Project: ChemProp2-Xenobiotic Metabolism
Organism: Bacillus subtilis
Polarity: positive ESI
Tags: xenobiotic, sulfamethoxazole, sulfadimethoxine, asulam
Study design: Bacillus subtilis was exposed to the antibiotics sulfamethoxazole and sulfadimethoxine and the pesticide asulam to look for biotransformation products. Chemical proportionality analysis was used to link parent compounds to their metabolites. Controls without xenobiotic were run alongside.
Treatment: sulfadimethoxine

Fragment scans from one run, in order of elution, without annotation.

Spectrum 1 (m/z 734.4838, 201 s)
74.097	100
183.162	52
185.160	52
147.186	11
221.748	4
184.165	4
75.101	3

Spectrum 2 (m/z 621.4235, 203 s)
74.097	100
183.162	55
185.159	13
147.185	13
217.233	5
217.260	4

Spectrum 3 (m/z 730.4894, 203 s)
74.097	100
183.162	78
185.160	17
147.186	14
292.228	4

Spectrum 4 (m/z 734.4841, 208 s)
74.097	100
183.163	55
185.159	53
147.186	14
294.225	4
75.100	4
144.942	4
303.336	3
405.289	3

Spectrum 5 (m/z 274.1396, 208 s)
274.139	100
105.070	14
185.078	11
163.123	8
205.076	7
215.052	5
90.959	5
184.223	4

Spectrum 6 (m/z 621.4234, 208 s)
74.097	100
183.162	51
185.159	13
147.186	9
217.234	3
217.261	3

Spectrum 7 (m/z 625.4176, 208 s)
74.097	100
185.159	32
183.163	22
147.186	9
171.092	5
335.659	4

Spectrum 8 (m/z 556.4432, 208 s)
74.097	100
59.050	18
57.071	11
218.747	7
117.091	6

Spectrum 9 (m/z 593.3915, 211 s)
593.386	100
74.097	27
183.162	13
224.836	5
87.100	4
333.174	4
65.930	4
363.793	4
514.243	3
153.975	3
50.981	3

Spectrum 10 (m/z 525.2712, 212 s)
74.097	100
241.097	53
227.117	37
283.108	25
255.112	20
57.071	11
70.066	10
434.171	8
265.097	8
425.802	7
52.961	7
402.144	7
327.289	6
306.288	6

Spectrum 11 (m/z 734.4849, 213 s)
74.097	100
183.162	46
185.159	45
219.911	11
147.185	9
184.165	5
294.225	4
75.100	3

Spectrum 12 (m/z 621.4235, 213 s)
74.097	100
183.162	55
185.160	12
147.186	10
217.250	8
70.066	4

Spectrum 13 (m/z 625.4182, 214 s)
74.097	100
185.159	43
183.163	24
70.066	9
147.185	7
248.245	5
537.131	5
415.471	5
319.352	4

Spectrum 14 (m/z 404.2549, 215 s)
74.097	100
75.100	21
202.086	13
331.166	9
219.090	7
57.071	7
184.165	5
183.162	4

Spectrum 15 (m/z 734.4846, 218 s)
74.097	100
185.159	62
183.163	58
147.186	16
221.749	10
184.165	5
491.112	3
137.034	3

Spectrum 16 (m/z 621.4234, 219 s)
74.097	100
183.162	51
185.159	12
147.186	9

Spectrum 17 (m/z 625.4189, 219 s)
74.097	100
185.160	28
183.163	21
147.186	10
179.844	4
264.799	4
252.768	3

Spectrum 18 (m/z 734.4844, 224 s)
74.097	100
183.162	46
185.159	42
147.185	12
221.074	6
221.097	6
528.793	4
235.946	3
544.032	3
187.859	3
637.786	3
164.942	3

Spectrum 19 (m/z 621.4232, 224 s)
74.097	100
183.162	48
185.159	12
147.186	9

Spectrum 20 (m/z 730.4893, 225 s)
74.097	100
183.162	79
185.160	13
147.186	10
219.224	5
292.230	5

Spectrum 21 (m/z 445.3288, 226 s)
74.097	100
217.247	40
57.071	11
303.334	11
91.058	8
359.027	5
243.901	4
369.736	4
51.895	4
259.222	4

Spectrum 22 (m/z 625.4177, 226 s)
74.097	100
185.159	37
183.163	22
147.186	11
247.147	5
186.165	4
207.188	4
225.059	4
184.166	4

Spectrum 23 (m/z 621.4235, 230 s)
74.097	100
183.162	52
185.159	15
147.185	9

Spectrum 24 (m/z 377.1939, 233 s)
377.194	100
303.331	12
116.071	11
74.097	8
274.107	6
130.065	6
102.885	5
120.081	5

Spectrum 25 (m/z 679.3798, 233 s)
132.055	100
74.097	77
218.990	29
134.052	21
183.162	20
241.121	18
205.145	12
96.078	11
352.185	10
350.187	8
312.177	6

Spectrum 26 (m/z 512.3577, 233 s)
74.097	100
183.162	31
147.186	7
185.160	6
303.346	5
303.310	4
431.336	4
489.717	4
120.015	3

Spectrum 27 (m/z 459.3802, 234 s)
74.097	100
132.055	18
90.055	12
57.070	7
368.279	5
193.097	5
132.926	4
152.032	4
150.848	4
209.115	4

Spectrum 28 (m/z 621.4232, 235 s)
74.097	100
183.162	51
185.159	12
147.186	11
218.779	4

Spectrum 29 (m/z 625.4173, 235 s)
74.097	100
185.160	40
183.163	22
147.185	7
230.790	5
518.042	5
188.828	5
167.833	4

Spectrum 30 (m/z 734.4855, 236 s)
74.097	100
183.163	50
185.159	48
147.186	12
303.338	5
492.916	5
78.996	4
96.919	4
58.990	4

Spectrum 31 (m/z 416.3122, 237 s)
74.097	100
57.071	13
283.123	10
86.097	8

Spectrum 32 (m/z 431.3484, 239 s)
74.097	100
57.071	10
90.055	7
221.989	6
221.964	5
251.199	4

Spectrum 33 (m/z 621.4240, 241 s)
74.097	100
183.162	51
185.159	12
147.186	8

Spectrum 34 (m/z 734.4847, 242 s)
74.097	100
183.163	54
185.160	47
147.185	14
80.948	5
293.356	4
186.163	4
294.221	4
626.611	4
303.340	4

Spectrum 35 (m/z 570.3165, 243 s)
132.055	100
74.097	92
134.052	21
96.079	11
205.145	11
290.681	7
303.340	7

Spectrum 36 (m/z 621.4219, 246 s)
621.418	100
74.097	64
183.162	33
185.160	7
147.186	6
217.250	5
69.045	4

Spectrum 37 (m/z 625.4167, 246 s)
74.097	100
183.161	34
185.159	33
220.089	16
147.187	7
170.847	6
154.880	5
77.042	5

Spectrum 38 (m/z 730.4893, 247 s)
74.097	100
183.162	83
185.159	18
147.186	14
292.227	4
303.327	3

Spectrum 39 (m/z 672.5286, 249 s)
74.097	100
59.050	15
183.162	11
57.070	8
224.850	7
117.092	5
537.543	4
594.535	4
358.765	4
228.235	3

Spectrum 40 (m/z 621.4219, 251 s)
74.097	100
621.419	66
183.162	48
185.159	13
147.186	10

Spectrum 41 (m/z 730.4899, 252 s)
74.097	100
183.162	87
185.160	18
147.186	13
292.227	4
219.824	3

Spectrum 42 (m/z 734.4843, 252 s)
74.097	100
183.163	57
185.160	46
147.186	13
221.843	9
221.866	4
403.290	4

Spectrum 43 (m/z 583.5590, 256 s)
296.276	100
114.072	28
57.071	19
71.086	17
583.560	14
270.279	11
85.102	9
295.280	5
88.076	3

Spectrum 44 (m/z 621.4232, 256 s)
74.097	100
183.162	55
185.159	13
621.418	12
147.186	8
303.335	3

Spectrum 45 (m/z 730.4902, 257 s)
74.097	100
183.162	98
185.159	21
147.186	14
292.229	6
294.225	4
401.293	4

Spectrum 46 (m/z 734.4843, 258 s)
74.097	100
183.162	47
185.160	42
147.186	13
218.987	9
303.329	7
219.011	7
217.108	4
477.780	4
184.165	4
230.244	4
62.949	3

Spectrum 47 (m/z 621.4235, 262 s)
74.097	100
183.162	48
185.159	11
147.185	8
221.089	3

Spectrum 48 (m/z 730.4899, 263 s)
74.097	100
183.163	89
185.159	15
147.186	14
292.228	4
57.071	3

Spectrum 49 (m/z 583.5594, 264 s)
296.276	100
583.560	13
114.072	11
270.279	11
57.071	6
71.086	4
295.280	4

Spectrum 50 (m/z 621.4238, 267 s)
74.097	100
183.163	55
185.159	15
147.186	9
181.134	3

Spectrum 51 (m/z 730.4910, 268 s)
74.097	100
183.162	63
147.186	13
185.160	11
59.050	6
219.930	5
57.071	4

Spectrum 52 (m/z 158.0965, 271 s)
158.097	100
125.003	68
97.008	22
106.992	19
78.998	9
113.060	8
72.081	7
148.019	5
102.092	3
130.008	2
57.070	2

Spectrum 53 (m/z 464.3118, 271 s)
74.097	100
232.113	14
57.070	13
305.128	6
417.946	6
303.312	5
303.345	5

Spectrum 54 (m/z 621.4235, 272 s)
74.097	100
183.162	50
185.159	11
147.186	8

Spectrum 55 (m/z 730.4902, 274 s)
74.097	100
183.162	93
185.159	19
147.186	13
292.228	5
401.294	4

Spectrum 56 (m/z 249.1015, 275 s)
249.102	100
189.066	70
105.034	39
118.065	4
106.037	4
131.049	3
231.100	3
119.069	3
171.062	2

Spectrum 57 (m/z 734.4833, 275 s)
74.097	100
185.160	46
183.162	45
147.186	13
217.966	12
217.991	11
335.325	4
223.933	4

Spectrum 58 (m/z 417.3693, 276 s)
74.097	100
90.056	15
119.086	11
219.097	10
57.071	8
120.089	6
326.267	4

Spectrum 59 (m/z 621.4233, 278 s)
74.097	100
183.163	51
185.159	11
147.186	10

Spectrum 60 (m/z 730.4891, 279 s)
74.097	100
183.162	92
185.160	19
147.185	13
221.858	4
292.229	4
